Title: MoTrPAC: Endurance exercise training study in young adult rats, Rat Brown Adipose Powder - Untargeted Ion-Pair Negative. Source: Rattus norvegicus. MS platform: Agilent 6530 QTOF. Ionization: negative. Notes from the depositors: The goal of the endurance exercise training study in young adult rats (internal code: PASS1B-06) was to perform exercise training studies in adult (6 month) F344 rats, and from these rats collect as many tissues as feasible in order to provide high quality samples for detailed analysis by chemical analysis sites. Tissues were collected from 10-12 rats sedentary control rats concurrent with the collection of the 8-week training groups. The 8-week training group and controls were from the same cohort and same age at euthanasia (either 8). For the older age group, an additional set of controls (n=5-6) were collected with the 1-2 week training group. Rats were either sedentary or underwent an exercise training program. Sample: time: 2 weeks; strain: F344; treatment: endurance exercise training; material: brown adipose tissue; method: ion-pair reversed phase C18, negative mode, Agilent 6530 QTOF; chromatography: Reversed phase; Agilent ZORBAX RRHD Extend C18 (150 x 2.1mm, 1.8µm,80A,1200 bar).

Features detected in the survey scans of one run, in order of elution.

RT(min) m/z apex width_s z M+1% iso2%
2.48 345.991 2.3e3 10 - - -
2.49 117.929 1.1e4 17 - - -
2.49 158.939 7.3e3 29 1 20 -
2.49 552.059 5.4e3 21 - - -
2.49 628.044 4.1e3 10 1 33 59
2.49 505.034 3.0e3 9 - - -
2.49 506.024 2.4e3 10 - - -
2.49 692.071 2.3e3 7 - - -
2.49 367.973 2.2e3 6 - - -
2.49 453.083 2.1e3 9 - - -
2.49 449.978 2.0e3 8 - - -
2.51 325.065 9.0e3 9 - - -
2.51 441.007 4.4e3 8 - - -
2.51 143.992 3.8e3 17 - - -
2.51 401.052 3.8e3 9 - - -
2.51 423.032 3.4e3 7 - - -
2.51 131.945 3.4e3 17 - - -
2.51 382.981 2.3e3 16 - - -
2.51 443.001 2.3e3 7 - - -
2.51 483.053 2.1e3 8 - - -
2.52 387.027 3.2e3 14 - - -
2.52 656.948 2.9e3 15 - - -
2.52 494.071 2.8e3 6 - - -
2.52 362.000 2.3e3 13 - - -
2.52 458.928 2.1e3 5 - - -
2.52 531.980 2.1e3 15 - - -
2.54 620.999 4.2e3 13 - - -
2.54 532.925 2.9e3 21 - - -
2.54 287.161 2.8e3 8 - - -
2.54 318.976 2.5e3 24 - - -
2.54 627.016 2.3e3 12 - - -
2.54 650.933 2.3e3 16 - - -
2.54 523.006 2.3e3 5 - - -
2.56 480.985 8.9e3 17 - - -
2.56 398.982 8.6e3 22 - - -
2.56 316.979 6.1e3 25 - - -
2.56 478.982 3.0e3 12 - - -
2.56 347.946 2.5e3 12 - - -
2.56 634.949 2.1e3 13 - - -
2.57 562.987 4.3e3 15 - - -
2.57 422.998 4.1e3 17 - - -
2.57 545.014 3.9e3 17 - - -
2.57 580.985 3.3e3 17 - - -
2.57 640.968 2.8e3 13 - - -
2.57 550.889 2.5e3 17 - - -
2.57 267.936 2.4e3 15 - - -
2.57 734.929 2.3e3 14 - - -
2.57 429.950 2.2e3 18 - - -
2.57 696.988 2.2e3 11 - - -
2.57 564.984 2.1e3 13 - - -
2.59 538.998 7.1e3 13 1 17 -
2.59 456.996 6.6e3 17 - - -
2.59 638.973 5.2e3 15 - - -
2.59 400.979 4.1e3 20 - - -
2.59 529.923 2.6e3 17 - - -
2.59 518.949 2.3e3 17 - - -
2.59 732.933 2.2e3 10 - - -
2.61 556.971 8.9e3 15 1 22 50
2.61 474.968 8.6e3 19 1 22 41
2.61 498.983 5.2e3 14 - - -
2.61 516.955 5.0e3 18 - - -
2.61 574.952 4.2e3 18 - - -
2.61 305.023 3.1e3 17 - - -
2.61 314.873 3.0e3 12 - - -
2.61 632.954 2.9e3 15 - - -
2.61 291.989 2.9e3 24 - - -
2.61 494.938 2.9e3 20 - - -
2.61 658.943 2.6e3 17 1 43 64
2.61 510.935 2.6e3 18 - - -
2.61 378.905 2.5e3 14 - - -
2.61 614.983 2.2e3 13 - - -
2.61 644.986 2.2e3 13 - - -
2.61 410.940 2.2e3 12 - - -
2.61 614.924 2.1e3 7 - - -
2.61 490.833 2.1e3 11 - - -
2.61 662.990 2.0e3 9 - - -
2.62 463.013 9.0e3 15 - - -
2.62 574.946 4.3e3 12 1 35 78
2.62 340.995 3.5e3 14 - - -
2.62 598.958 3.4e3 18 - - -
2.62 592.937 2.9e3 14 1 50 59
2.62 616.925 2.8e3 15 - - -
2.62 714.958 2.6e3 15 - - -
2.62 554.872 2.3e3 8 - - -
2.62 435.964 2.2e3 17 - - -
2.62 334.976 2.2e3 17 - - -
2.62 512.933 2.2e3 13 - - -
2.62 249.979 2.1e3 23 - - -
2.62 412.935 2.1e3 21 - - -
2.62 610.907 2.0e3 16 - - -
2.64 374.993 9.3e3 18 1 15 -
2.64 392.965 6.9e3 19 1 17 56
2.64 482.983 4.1e3 15 - - -
2.64 232.869 3.6e3 23 - - -
2.64 511.952 3.3e3 13 - - -
2.64 505.001 3.2e3 16 - - -
2.64 720.970 2.5e3 6 - - -
2.64 440.969 2.4e3 27 - - -
2.64 552.884 2.4e3 15 - - -
2.64 632.890 2.1e3 15 - - -
2.64 738.946 2.0e3 13 - - -
2.66 416.979 4.0e3 14 - - -
2.66 434.950 3.8e3 20 - - -
2.66 296.900 3.2e3 14 - - -
2.66 534.919 3.0e3 12 - - -
2.66 396.876 2.8e3 16 - - -
2.66 492.945 2.8e3 18 - - -
2.66 352.947 2.2e3 18 - - -
2.66 374.927 2.2e3 24 - - -
2.66 472.865 2.1e3 15 - - -
2.67 210.923 2.3e3 13 - - -
2.67 436.949 2.0e3 18 - - -
2.69 390.861 2.1e3 19 - - -
2.74 368.923 2.7e3 30 - - -
2.74 514.956 2.2e3 24 - - -
2.77 418.140 4.7e3 4 - - -
2.77 450.922 2.6e3 20 - - -
2.99 287.050 3.0e3 9 - - -
3.01 129.061 5.9e3 11 - - -
3.01 305.023 3.9e3 14 - - -
3.01 409.009 2.2e3 9 - - -
3.04 327.005 2.0e3 12 - - -
3.09 387.117 6.1e3 8 1 19 -
3.16 276.941 2.9e3 19 - - -
3.16 534.916 2.1e3 15 - - -
3.17 217.854 2.9e3 35 - - -
3.19 370.915 2.0e3 26 - - -
3.21 358.946 2.7e3 14 - - -
3.22 522.967 2.2e3 25 - - -
3.22 598.949 2.1e3 16 - - -
3.26 296.901 2.5e3 29 - - -
3.26 214.859 2.2e3 7 - - -
3.26 554.874 2.1e3 33 - - -
3.27 616.922 2.0e3 13 - - -
3.29 598.957 2.7e3 32 - - -
3.31 576.938 3.0e3 35 - - -
3.31 574.948 2.5e3 35 - - -
3.31 510.935 2.5e3 35 - - -
3.31 452.917 2.1e3 37 - - -
3.32 410.938 2.7e3 42 - - -
3.34 352.945 2.8e3 27 - - -
3.36 347.947 2.5e3 32 - - -
3.36 534.922 2.4e3 33 - - -
3.37 476.962 2.6e3 35 - - -
3.37 518.951 2.1e3 33 - - -
3.39 966.000 9.4e3 3 - - -
3.39 982.996 9.1e3 4 - - -
3.39 1079.942 8.8e3 3 - - -
3.39 1062.017 5.9e3 3 - - -
3.39 1035.935 5.6e3 3 - - -
3.39 1155.978 5.5e3 3 - - -
3.39 511.952 2.4e3 36 - - -
3.39 314.873 2.2e3 34 - - -
3.42 422.997 5.1e3 32 - - -
3.42 434.952 4.1e3 18 - - -
3.42 416.979 3.4e3 33 - - -
3.42 440.965 2.7e3 32 - - -
3.44 447.921 2.3e3 34 - - -
3.47 529.924 3.2e3 34 - - -
3.51 440.970 2.9e3 12 - - -
3.54 516.955 3.9e3 35 - - -
3.54 429.950 2.8e3 34 - - -
3.56 340.994 4.2e3 31 - - -
3.57 505.000 2.6e3 32 - - -
3.57 436.949 2.2e3 30 - - -
3.57 368.922 2.0e3 17 - - -
3.61 267.935 3.4e3 19 - - -
3.61 334.977 2.6e3 31 - - -
3.61 435.965 2.6e3 33 - - -
3.61 449.914 2.0e3 23 - - -
3.61 176.988 2.0e3 28 - - -
3.62 498.983 3.6e3 32 1 22 -
3.62 406.992 2.6e3 8 - - -
3.62 580.983 2.5e3 9 - - -
3.64 425.063 5.9e3 7 - - -
3.64 440.028 3.8e3 7 1 29 -
3.64 383.014 3.2e3 7 1 25 -
3.64 365.919 3.0e3 37 - - -
3.64 431.079 2.3e3 6 - - -
3.64 189.957 2.2e3 35 - - -
3.64 557.135 2.1e3 7 - - -
3.66 535.154 7.9e3 6 1 24 -
3.66 349.077 7.1e3 7 - - -
3.66 443.036 6.4e3 7 1 17 40
3.66 291.989 5.9e3 25 - - -
3.66 249.978 3.7e3 24 - - -
3.66 465.018 3.3e3 6 1 26 -
3.66 507.065 3.3e3 6 - - -
3.66 482.980 2.7e3 27 - - -
3.66 114.934 2.6e3 8 - - -
3.67 117.929 4.5e3 8 - - -
3.67 118.926 2.8e3 21 - - -
3.69 436.108 5.8e3 5 1 28 -
3.69 385.010 3.3e3 7 - - -
3.69 326.017 2.7e3 4 - - -
3.71 414.127 8.7e3 12 - - -
3.71 359.045 2.1e3 3 - - -
3.71 368.000 2.1e3 17 - - -
3.72 537.026 2.9e3 10 - - -
3.72 500.081 2.7e3 10 - - -
3.74 346.011 6.4e3 10 - - -
3.74 515.046 4.3e3 10 - - -
3.74 351.016 3.1e3 10 - - -
3.74 678.064 2.1e3 8 - - -
3.76 366.999 5.7e3 17 - - -
3.76 115.921 4.2e3 7 - - -
3.76 227.961 2.5e3 5 - - -
3.76 128.036 2.1e3 8 - - -
3.77 215.961 7.4e3 6 1 21 -
3.77 132.924 6.7e3 6 1 16 -
3.77 201.981 5.0e3 6 - - -
3.77 100.934 2.3e3 11 - - -
3.79 353.028 5.8e3 10 - - -
3.79 347.017 2.5e3 9 1 25 -
3.79 478.100 2.3e3 7 - - -
3.81 349.019 7.3e3 10 1 26 -
3.81 337.063 4.6e3 11 1 23 -
3.81 102.056 3.3e3 11 - - -
3.81 168.028 3.2e3 12 - - -
3.81 516.048 3.1e3 9 - - -
3.82 371.001 4.0e3 11 1 21 -
3.82 522.063 3.8e3 10 - - -
3.82 540.036 2.4e3 10 1 24 36
3.82 909.034 2.0e3 5 - - -
3.86 244.014 2.2e3 7 - - -
3.87 117.929 4.5e3 12 - - -
3.87 385.010 2.8e3 8 - - -
3.89 443.035 5.7e3 8 1 17 34
3.89 425.062 4.2e3 7 - - -
3.89 440.027 3.1e3 7 1 42 -
3.89 465.017 2.4e3 7 - - -
3.89 114.935 2.2e3 10 - - -
3.91 349.077 5.2e3 8 - - -
3.91 535.154 5.1e3 7 1 30 -
3.91 134.895 3.2e3 18 - - -
3.91 406.992 2.4e3 5 - - -
3.91 482.983 2.0e3 25 - - -
3.92 383.014 2.7e3 9 - - -
3.92 507.065 2.2e3 8 - - -
3.96 216.854 4.4e3 33 - - -
3.96 59.015 2.5e3 31 - - -
3.97 474.968 5.5e3 25 - - -
3.97 340.994 3.3e3 22 - - -
3.97 289.883 2.4e3 9 - - -
3.97 394.962 2.2e3 8 - - -
3.99 422.998 4.2e3 23 - - -
3.99 574.948 3.1e3 26 - - -
3.99 232.976 2.5e3 20 - - -
3.99 580.985 2.2e3 20 - - -
4.01 234.976 1.0e4 29 - - -
4.01 381.010 5.6e3 25 1 20 -
4.01 516.955 4.0e3 23 - - -
4.01 538.998 2.3e3 23 - - -
4.01 455.994 2.2e3 26 - - -
4.02 299.006 7.2e3 25 - - -
4.02 598.957 2.6e3 24 - - -
4.02 400.981 2.5e3 23 - - -
4.04 463.013 3.9e3 22 - - -
4.04 456.995 3.6e3 24 - - -
4.04 118.926 2.6e3 27 - - -
4.04 504.999 2.3e3 24 - - -
4.06 498.983 3.7e3 23 - - -
4.06 410.939 3.1e3 23 - - -
4.06 412.934 2.4e3 24 - - -
4.06 532.923 2.3e3 22 - - -
4.07 1037.931 4.6e3 32 - - -
4.07 556.970 4.1e3 24 1 33 -
4.07 434.951 3.1e3 25 - - -
4.07 390.859 2.5e3 22 - - -
4.07 368.924 2.3e3 27 - - -
4.07 518.955 2.0e3 24 - - -
4.09 141.017 7.4e3 27 - - -
4.09 392.965 5.1e3 25 - - -
4.10 398.982 5.7e3 26 - - -
4.10 236.972 4.7e3 28 - - -
4.12 318.975 2.3e3 14 - - -
4.12 494.937 2.0e3 16 - - -
4.14 374.993 5.2e3 25 - - -
4.14 529.924 4.9e3 23 - - -
4.14 130.944 4.4e3 27 - - -
4.14 480.985 4.3e3 25 - - -
4.14 440.969 2.1e3 24 - - -
4.15 232.870 3.3e3 25 - - -
4.15 476.964 2.9e3 21 - - -
4.15 605.910 2.5e3 21 - - -
4.17 316.979 4.6e3 27 - - -
4.17 429.949 4.1e3 24 - - -
4.17 511.952 3.8e3 22 - - -
4.17 347.946 3.7e3 30 - - -
4.17 558.964 2.4e3 19 - - -
4.17 531.921 2.3e3 22 - - -
4.17 611.921 2.2e3 18 - - -
4.17 370.920 2.1e3 27 - - -
4.19 435.966 3.4e3 22 - - -
4.19 576.939 2.9e3 24 - - -
4.19 611.928 2.3e3 14 - - -
4.20 267.935 4.4e3 28 - - -
4.20 416.979 3.3e3 24 - - -
4.20 534.922 2.2e3 13 - - -
4.20 573.962 2.1e3 12 - - -
4.22 334.977 2.3e3 25 - - -
4.22 638.971 2.1e3 24 - - -
4.22 593.952 2.0e3 20 - - -
4.24 492.944 3.0e3 28 - - -
4.24 159.940 2.6e3 19 - - -
4.24 449.917 2.1e3 23 - - -
4.24 472.965 2.1e3 8 - - -
4.27 124.008 4.2e3 10 - - -
4.27 447.921 4.0e3 26 - - -
4.32 132.030 9.7e3 6 - - -
4.32 231.956 6.1e3 6 - - -
4.32 229.998 3.4e3 10 - - -
4.34 287.050 7.5e3 6 - - -
4.34 436.052 5.3e3 4 1 31 -
4.34 317.980 5.0e3 7 - - -
4.34 303.015 4.8e3 7 - - -
4.34 442.068 2.5e3 6 - - -
4.34 143.976 2.2e3 6 - - -
4.34 458.034 2.1e3 5 - - -
4.35 320.987 4.3e3 5 1 29 35
4.35 472.999 2.5e3 6 - - -
4.35 200.973 2.2e3 8 - - -
4.35 324.998 2.0e3 6 - - -
4.40 266.946 8.8e3 7 - - -
4.42 335.049 6.3e3 6 1 21 -
4.42 267.940 3.4e3 7 - - -
4.42 364.970 2.4e3 5 - - -
4.42 300.953 2.0e3 8 - - -
4.44 166.013 2.6e3 5 - - -
4.44 325.010 2.1e3 6 - - -
4.45 165.006 8.2e3 9 - - -
4.45 197.032 7.6e3 9 - - -
4.52 556.970 3.6e3 14 - - -
4.52 394.963 2.0e3 14 - - -
4.54 456.995 2.5e3 16 - - -
4.55 316.979 4.6e3 14 - - -
4.55 365.135 3.8e3 9 - - -
4.55 463.012 2.4e3 20 - - -
4.55 598.957 2.0e3 16 - - -
4.57 434.952 2.6e3 13 - - -
4.57 431.941 2.1e3 14 - - -
4.57 576.939 2.0e3 14 - - -
4.59 392.965 4.3e3 17 - - -
4.59 381.009 4.0e3 15 - - -
4.59 340.995 2.3e3 10 - - -
4.59 538.998 2.1e3 24 - - -
4.59 607.909 2.1e3 8 - - -
4.59 531.919 2.1e3 11 - - -
4.59 449.918 2.0e3 15 - - -
4.60 511.952 3.5e3 15 - - -
4.60 498.984 3.5e3 13 - - -
4.60 574.949 2.5e3 13 - - -
4.60 492.944 2.1e3 16 - - -
4.62 474.968 3.9e3 60 - - -
4.62 516.954 3.1e3 15 - - -
4.62 476.961 2.0e3 43 - - -
4.64 529.925 4.8e3 15 - - -
4.64 374.993 4.4e3 14 1 20 -
4.64 368.921 2.0e3 10 - - -
4.67 331.091 2.3e3 9 - - -
4.69 404.064 6.2e3 11 - - -
4.69 454.998 2.7e3 8 - - -
4.70 322.061 7.5e3 10 1 20 -
4.70 422.037 4.4e3 9 1 32 48
4.70 337.928 3.3e3 8 - - -
4.70 360.163 2.8e3 6 - - -
4.70 527.096 2.5e3 6 1 54 -
4.70 580.025 2.4e3 10 - - -
4.70 379.976 2.3e3 9 - - -
4.70 524.086 2.1e3 4 - - -
4.70 554.973 2.1e3 7 - - -
4.72 337.026 8.1e3 8 1 29 -
4.72 351.133 7.3e3 6 - - -
4.72 442.084 6.9e3 6 1 45 -
4.72 246.075 6.8e3 8 - - -
4.72 427.119 5.8e3 6 1 22 -
4.72 340.035 5.2e3 10 - - -
4.72 509.123 3.7e3 6 - - -
4.72 124.008 3.5e3 7 - - -
4.72 445.091 3.4e3 6 - - -
4.72 504.040 3.2e3 10 1 50 -
4.72 501.028 3.2e3 8 1 41 -
4.72 372.993 3.2e3 8 - - -
4.72 498.022 3.0e3 11 - - -
4.72 173.102 2.7e3 5 - - -
4.72 328.078 2.6e3 5 - - -
4.72 451.115 2.5e3 6 - - -
4.72 346.056 2.1e3 8 - - -
4.72 342.031 2.1e3 6 - - -
4.72 582.014 2.1e3 8 - - -
4.72 485.033 2.1e3 6 - - -
4.74 500.005 3.7e3 5 - - -
4.74 419.030 3.5e3 9 - - -
4.74 480.051 2.7e3 8 - - -
4.74 173.963 2.5e3 9 - - -
4.74 394.951 2.5e3 8 - - -
4.74 334.919 2.2e3 9 - - -
4.74 103.920 2.1e3 10 - - -
4.74 114.934 2.0e3 74 - - -
4.75 156.944 2.1e3 16 - - -
